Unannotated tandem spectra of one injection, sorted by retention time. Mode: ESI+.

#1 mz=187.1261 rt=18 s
mz_array = [187.1291,90.0186,88.0230,83.0867,79.9415];
intensity_array = [730,55,999,198,53];

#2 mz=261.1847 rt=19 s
mz_array = [261.1846,205.1220,179.9097,177.0011,150.0284,149.0234,87.0451,85.1025,75.8924];
intensity_array = [999,116,16,16,20,205,22,16,15];

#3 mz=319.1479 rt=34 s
mz_array = [260.1185,259.1151,157.0495,141.0546,109.0287,85.0289];
intensity_array = [139,999,46,101,48,36];

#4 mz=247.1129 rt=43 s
mz_array = [247.1142,216.0924,215.0889,212.0907,201.1232,132.1020,126.0915,88.0410,86.0981];
intensity_array = [637,113,999,30,149,121,32,42,165];

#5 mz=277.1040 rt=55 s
mz_array = [260.1186,259.1149,259.0899,236.1492,233.0717,231.1166,207.0558,149.0234,132.0670,128.0718,120.0821,87.0453,86.0612,85.0297];
intensity_array = [148,999,46,146,57,72,54,122,77,36,90,87,36,86];

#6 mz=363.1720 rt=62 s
mz_array = [304.2102,304.1445,303.1411,303.0912,203.0523,185.1170,151.0393];
intensity_array = [33,168,999,67,41,42,36];

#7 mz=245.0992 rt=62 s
mz_array = [245.1030,235.0849,227.0592,218.0784,217.0746,201.1234,200.0707,199.0639,159.0346,139.0531,132.1033,114.0673,86.0969,84.9610];
intensity_array = [999,75,101,49,582,47,36,340,34,25,33,34,59,31];

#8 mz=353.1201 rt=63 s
mz_array = [353.1201,321.9707,308.9059,293.1512,222.9552,163.0391,145.0295,125.0972,114.0676,110.0720,95.0858,94.0662,89.0609,86.0610];
intensity_array = [999,28,35,46,25,212,25,25,107,30,25,28,24,25];

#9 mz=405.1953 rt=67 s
mz_array = [405.1953,347.1727,346.1656,345.1629,345.1230,345.1023,328.1363,303.1617,303.0862,302.1570,167.1085,151.0390,111.0432,104.0708];
intensity_array = [463,41,154,999,36,32,51,60,248,364,33,105,32,70];

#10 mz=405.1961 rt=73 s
mz_array = [405.1953,347.1688,346.1659,345.1629,303.1614,303.0861,302.1571,151.0389];
intensity_array = [451,41,182,999,61,162,402,69];

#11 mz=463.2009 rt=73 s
mz_array = [463.2008,447.1846,446.1735,403.1758,389.1598,306.1598,305.1566,249.1609];
intensity_array = [430,66,352,52,64,147,999,48];

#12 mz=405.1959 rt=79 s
mz_array = [405.1954,347.1686,346.1661,345.1630,328.1366,303.1606,303.0864,302.1571,151.0389];
intensity_array = [430,34,181,999,38,58,85,387,39];

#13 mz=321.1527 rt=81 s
mz_array = [321.1523,304.1447,303.1412,280.1752,175.0964,133.0860,89.0587,87.0431,86.0591];
intensity_array = [693,163,999,361,32,32,70,110,118];

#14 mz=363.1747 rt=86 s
mz_array = [304.1447,303.1411,303.1088,203.0554,167.0702,85.0411];
intensity_array = [167,999,52,38,136,43];

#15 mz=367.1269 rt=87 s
mz_array = [324.2011,322.1252,321.1216,321.0693,278.1036,277.0955,251.0799,233.0694,207.0537,189.0462,163.0299,87.0454,86.0606];
intensity_array = [68,199,999,30,52,312,146,215,143,44,51,31,48];

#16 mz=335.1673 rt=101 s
mz_array = [335.1672,304.1444,303.1411];
intensity_array = [470,165,999];

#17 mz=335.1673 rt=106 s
mz_array = [335.1672,304.1444,303.1411];
intensity_array = [542,171,999];

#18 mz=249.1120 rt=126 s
mz_array = [231.1016,209.0785,204.0784,191.1094,189.0906,187.0751,173.0957,161.0962,159.0803,145.1012,131.0855,129.0703,109.0653,99.0456];
intensity_array = [358,442,428,298,657,913,322,410,999,313,640,386,339,391];

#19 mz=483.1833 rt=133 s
mz_array = [87.0445];
intensity_array = [999];

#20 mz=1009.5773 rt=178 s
mz_array = [1009.5753,1007.5676];
intensity_array = [999,6];

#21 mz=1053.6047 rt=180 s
mz_array = [1053.6017];
intensity_array = [999];

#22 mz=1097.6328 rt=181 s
mz_array = [1097.6282];
intensity_array = [999];

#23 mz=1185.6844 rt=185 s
mz_array = [1185.6804];
intensity_array = [999];

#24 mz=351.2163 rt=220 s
mz_array = [351.2202,333.2054,315.1958,293.1792,209.1201,183.1014,149.0959,125.0961,123.0806,107.0858,101.0601,99.0444,95.0860,93.0703];
intensity_array = [999,207,153,145,147,190,135,159,138,167,434,268,132,137];

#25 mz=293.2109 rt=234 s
mz_array = [277.2209,275.2048,151.1138,149.0961,123.0805,121.1013,119.0857,109.1028,107.0858,99.0809,99.0445,95.0860,93.0703,81.0704];
intensity_array = [675,941,903,578,632,689,750,720,885,619,782,999,852,914];

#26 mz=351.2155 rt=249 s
mz_array = [351.2143,333.2067,157.1225,125.0964,123.0807,121.1014,109.1016,109.0650,107.0859,99.0445,95.0860,93.0703,81.0704,79.0548];
intensity_array = [999,33,45,31,33,27,37,29,44,36,50,38,39,24];

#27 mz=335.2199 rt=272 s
mz_array = [335.2189,319.2314,317.2110,167.1086,147.1168,133.1013,125.0963,121.1012,119.0859,109.1015,107.0858,95.0859,93.0702,81.0704];
intensity_array = [999,31,46,29,30,28,42,36,30,38,50,50,34,39];

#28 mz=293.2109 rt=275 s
mz_array = [275.2003,151.1117,149.0961,133.1012,125.0962,121.1013,119.0858,109.1015,107.0859,107.0495,95.0860,95.0496,93.0703,81.0705];
intensity_array = [999,286,505,316,335,287,283,283,484,334,300,347,292,384];

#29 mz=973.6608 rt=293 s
mz_array = [372.3297,371.3262,269.2663,268.2631];
intensity_array = [33,124,186,999];

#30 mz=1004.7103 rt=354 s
mz_array = [1004.7086,311.2939,228.2037,227.2003,199.1691,172.1411,171.1378,133.0859,89.0602];
intensity_array = [44,73,145,999,114,100,991,44,70];

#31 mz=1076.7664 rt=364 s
mz_array = [1076.7644,256.2349,255.2314,228.2036,227.2003,200.1724,199.1691,172.1411,171.1378,133.0859,95.0859,89.0602,87.0446];
intensity_array = [51,66,426,136,999,120,994,43,432,61,39,112,33];

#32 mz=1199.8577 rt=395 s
mz_array = [1199.8569,514.1525,309.2806,198.2191,174.1591,173.1556,169.0213,133.0874,127.9910,117.0921,115.1133,115.0766,89.0609];
intensity_array = [999,8,11,7,9,40,7,13,5,22,33,7,11];

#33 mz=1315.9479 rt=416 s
mz_array = [1315.9414,1001.3586,856.5804,765.5769,450.5376,410.8271,224.8450,174.1586,173.1545,117.0916,115.1123];
intensity_array = [999,13,15,15,12,12,10,11,18,20,22];

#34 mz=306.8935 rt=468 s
mz_array = [284.8876,283.8813,266.8774,260.8837,257.8763,255.8809,242.8738,230.8734,220.9087,159.9689,141.9586,124.0870,113.9640,90.9771];
intensity_array = [170,126,143,544,133,370,149,123,156,327,248,142,182,999];

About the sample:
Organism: Homo sapiens
Mass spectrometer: Q Exactive
Preparation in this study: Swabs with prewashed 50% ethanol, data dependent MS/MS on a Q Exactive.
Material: skin or object surface swab
Extract: 50% ethanol swab
Study: MS Group 4 Person 4.1 through 4.4
